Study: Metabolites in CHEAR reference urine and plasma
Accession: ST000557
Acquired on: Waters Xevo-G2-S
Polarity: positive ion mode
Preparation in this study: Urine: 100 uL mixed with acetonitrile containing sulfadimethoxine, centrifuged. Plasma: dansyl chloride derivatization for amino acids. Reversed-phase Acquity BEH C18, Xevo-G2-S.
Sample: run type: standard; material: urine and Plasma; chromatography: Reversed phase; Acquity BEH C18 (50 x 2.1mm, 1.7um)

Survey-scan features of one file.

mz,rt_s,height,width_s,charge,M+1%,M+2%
246.947,25,2.2e2,6,-,-,-
174.956,25,1.6e2,10,-,-,-
372.273,25,1.4e2,6,-,-,-
229.138,25,1.2e2,12,-,-,-
182.986,26,7.7e2,14,-,-,-
538.559,26,3.8e2,11,-,-,-
423.260,26,3.3e2,8,-,-,-
141.003,26,3.3e2,7,-,-,-
116.108,26,1.6e2,7,-,-,-
193.160,26,1.1e2,5,-,-,-
284.919,27,6.8e2,14,-,-,-
566.566,27,5.9e2,23,-,-,-
610.626,27,5.9e2,17,-,-,-
171.157,27,4.2e2,6,-,-,-
142.990,27,4.1e2,13,-,-,-
188.978,27,3.0e2,12,-,-,-
494.805,28,5.5e2,11,-,-,-
406.331,28,3.1e2,6,-,-,-
132.535,28,2.8e2,8,-,-,-
354.281,28,2.6e2,16,-,-,-
279.113,28,2.3e2,10,-,-,-
123.083,28,2.0e2,5,-,-,-
151.110,28,1.4e2,9,-,-,-
686.416,29,3.0e2,5,-,-,-
688.498,29,2.3e2,8,-,-,-
174.088,29,1.8e2,7,-,-,-
145.985,30,4.9e2,6,-,-,-
679.446,30,3.9e2,4,-,-,-
551.522,30,1.2e2,15,-,-,-
140.990,31,6.6e2,10,-,-,-
556.288,31,3.9e2,10,-,-,-
286.902,31,2.1e2,5,-,-,-
112.015,32,3.4e2,12,-,-,-
557.287,32,2.7e2,20,-,-,-
550.636,32,2.1e2,9,-,-,-
339.363,33,1.9e2,12,-,-,-
399.226,34,3.2e2,8,-,-,-
505.413,35,6.5e2,5,-,-,-
556.298,35,5.0e2,15,-,-,-
565.595,35,3.0e2,14,-,-,-
557.260,35,1.6e2,21,-,-,-
556.266,36,5.6e2,21,-,-,-
457.432,36,4.1e2,3,-,-,-
423.255,36,3.7e2,9,-,-,-
428.335,36,3.5e2,11,-,-,-
566.589,36,3.1e2,5,-,-,-
579.546,36,2.0e2,6,-,-,-
556.253,39,3.3e2,16,-,-,-
352.176,40,7.6e2,5,-,-,-
736.537,41,7.3e2,10,-,-,-
107.061,41,5.3e2,4,-,-,-
110.020,41,3.8e2,6,-,-,-
736.578,41,3.6e2,7,-,-,-
118.065,41,3.2e2,12,-,-,-
522.596,41,3.0e2,24,-,-,-
224.121,41,2.2e2,11,-,-,-
551.510,41,2.1e2,16,-,-,-
149.929,41,2.0e2,10,-,-,-
158.156,42,7.7e2,3,-,-,-
235.136,42,5.7e2,7,-,-,-
256.179,42,5.3e2,3,-,-,-
174.090,42,5.0e2,8,-,-,-
133.058,42,4.8e2,8,-,-,-
130.065,42,4.3e2,5,-,-,-
476.307,42,3.9e2,8,-,-,-
458.434,42,1.9e2,8,-,-,-
116.110,43,4.6e2,8,-,-,-
523.837,43,2.7e2,7,-,-,-
149.059,43,2.1e2,15,-,-,-
420.330,45,5.6e2,5,1,37,-
354.286,45,3.9e2,11,-,-,-
472.348,45,3.3e2,9,-,-,-
464.373,45,2.2e2,7,-,-,-
472.340,47,6.6e2,10,-,-,-
537.584,47,2.0e2,9,-,-,-
737.560,47,2.0e2,14,-,-,-
472.372,47,9.8e1,10,-,-,-
282.271,48,3.3e2,7,-,-,-
472.325,48,2.9e2,12,-,-,-
566.555,48,2.8e2,5,-,-,-
522.601,48,2.4e2,6,-,-,-
198.183,48,2.2e2,9,-,-,-
538.513,48,1.8e2,6,-,-,-
663.460,49,3.6e2,11,1,63,-
582.603,49,3.6e2,18,-,-,-
282.265,49,2.2e2,11,-,-,-
494.809,49,1.3e2,6,-,-,-
708.519,49,1.3e2,7,-,-,-
611.612,50,3.9e2,8,-,-,-
390.289,50,2.6e2,9,-,-,-
539.558,50,1.7e2,13,-,-,-
340.349,50,1.5e2,8,-,-,-
245.102,50,1.3e2,5,-,-,-
131.532,51,4.2e2,4,-,-,-
284.928,51,4.0e2,10,-,-,-
199.179,51,3.7e2,8,-,-,-
550.620,51,2.6e2,21,-,-,-
610.657,51,2.2e2,11,-,-,-
567.572,51,1.6e2,9,-,-,-
170.091,51,1.2e2,8,-,-,-
336.338,51,7.8e1,7,-,-,-
399.252,52,5.6e2,7,-,-,-
143.985,52,2.7e2,4,-,-,-
132.531,52,2.6e2,14,-,-,-
285.925,52,2.5e2,6,-,-,-
450.353,52,2.1e2,7,-,-,-
118.064,52,2.1e2,9,-,-,-
426.236,52,1.9e2,8,-,-,-
587.553,52,1.5e2,9,-,-,-
98.095,52,1.2e2,9,-,-,-
143.958,52,1.2e2,5,-,-,-
593.596,53,3.7e2,6,-,-,-
546.396,53,3.6e2,12,-,-,-
137.989,53,3.1e2,22,-,-,-
509.499,53,2.9e2,10,-,-,-
124.084,53,2.9e2,9,-,-,-
399.231,53,2.4e2,26,-,-,-
174.088,53,2.3e2,8,-,-,-
194.122,53,2.2e2,9,-,-,-
428.317,53,1.7e2,8,-,-,-
423.260,53,1.7e2,9,-,-,-
634.455,54,7.0e2,12,-,-,-
131.529,54,5.4e2,5,-,-,-
550.634,54,4.9e2,13,-,-,-
171.141,54,4.6e2,12,-,-,-
182.996,54,3.6e2,8,-,-,-
502.376,54,3.6e2,5,-,-,-
449.349,54,2.9e2,7,-,-,-
252.065,54,2.8e2,16,-,-,-
133.064,54,2.4e2,3,-,-,-
591.430,54,2.1e2,6,-,-,-
174.956,54,2.1e2,7,-,-,-
111.020,55,7.0e2,10,-,-,-
399.246,55,5.6e2,7,-,-,-
590.411,55,4.7e2,7,-,-,-
579.543,55,2.6e2,21,-,-,-
339.327,55,2.6e2,17,-,-,-
180.076,55,1.3e2,6,-,-,-
634.489,55,1.0e2,11,-,-,-
566.549,56,3.5e2,10,-,-,-
143.977,56,3.1e2,11,-,-,-
239.150,56,2.6e2,7,-,-,-
546.413,56,2.1e2,16,-,-,-
482.286,56,1.8e2,16,-,-,-
582.577,56,1.7e2,10,-,-,-
136.062,56,1.2e2,6,-,-,-
679.469,56,1.0e2,9,-,-,-
537.560,57,6.6e2,20,-,-,-
286.897,57,5.4e2,10,-,-,-
312.089,57,4.5e2,5,-,-,-
280.100,57,4.0e2,14,-,-,-
638.660,57,3.9e2,11,-,-,-
406.327,57,3.7e2,8,-,-,-
395.228,57,3.5e2,21,-,-,-
282.284,57,3.4e2,5,-,-,-
194.118,57,3.1e2,8,-,-,-
420.330,57,2.9e2,9,-,-,-
286.921,57,2.9e2,19,-,-,-
141.958,57,1.6e2,16,-,-,-
423.250,57,1.5e2,13,-,-,-
737.544,57,1.5e2,22,-,-,-
590.424,58,7.1e2,11,1,29,-
110.020,58,3.8e2,12,-,-,-
406.334,58,2.9e2,12,-,-,-
565.607,58,2.9e2,9,-,-,-
194.112,58,2.4e2,8,-,-,-
664.465,58,2.3e2,16,-,-,-
663.425,58,1.3e2,5,-,-,-
285.337,59,5.1e2,3,-,-,-
74.099,59,5.1e2,13,-,-,-
333.323,59,3.2e2,5,-,-,-
664.451,59,2.3e2,5,-,-,-
194.124,59,2.1e2,6,-,-,-
634.422,59,1.7e2,6,-,-,-
143.955,59,1.4e2,7,-,-,-
304.307,60,6.6e2,7,-,-,-
182.981,60,3.8e2,23,-,-,-
142.979,60,2.6e2,8,-,-,-
688.495,60,2.0e2,9,-,-,-
722.511,60,1.6e2,10,-,-,-
449.354,60,1.4e2,11,-,-,-
311.067,61,5.2e2,8,-,-,-
193.160,61,2.2e2,11,-,-,-
312.083,61,2.1e2,9,-,-,-
185.990,61,2.0e2,8,-,-,-
556.258,61,1.4e2,4,-,-,-
384.361,62,5.8e2,8,-,-,-
149.934,62,5.7e2,5,-,-,-
207.174,62,5.4e2,8,-,-,-
188.957,62,4.7e2,9,-,-,-
590.450,62,3.5e2,8,-,-,-
246.956,62,3.3e2,6,-,-,-
457.419,62,2.5e2,6,-,-,-
368.421,62,2.0e2,5,-,-,-
167.156,63,5.0e2,10,-,-,-
147.927,63,3.9e2,6,-,-,-
149.926,63,3.7e2,7,-,-,-
235.133,63,2.9e2,11,-,-,-
168.954,63,2.4e2,6,-,-,-
285.906,63,2.1e2,7,-,-,-
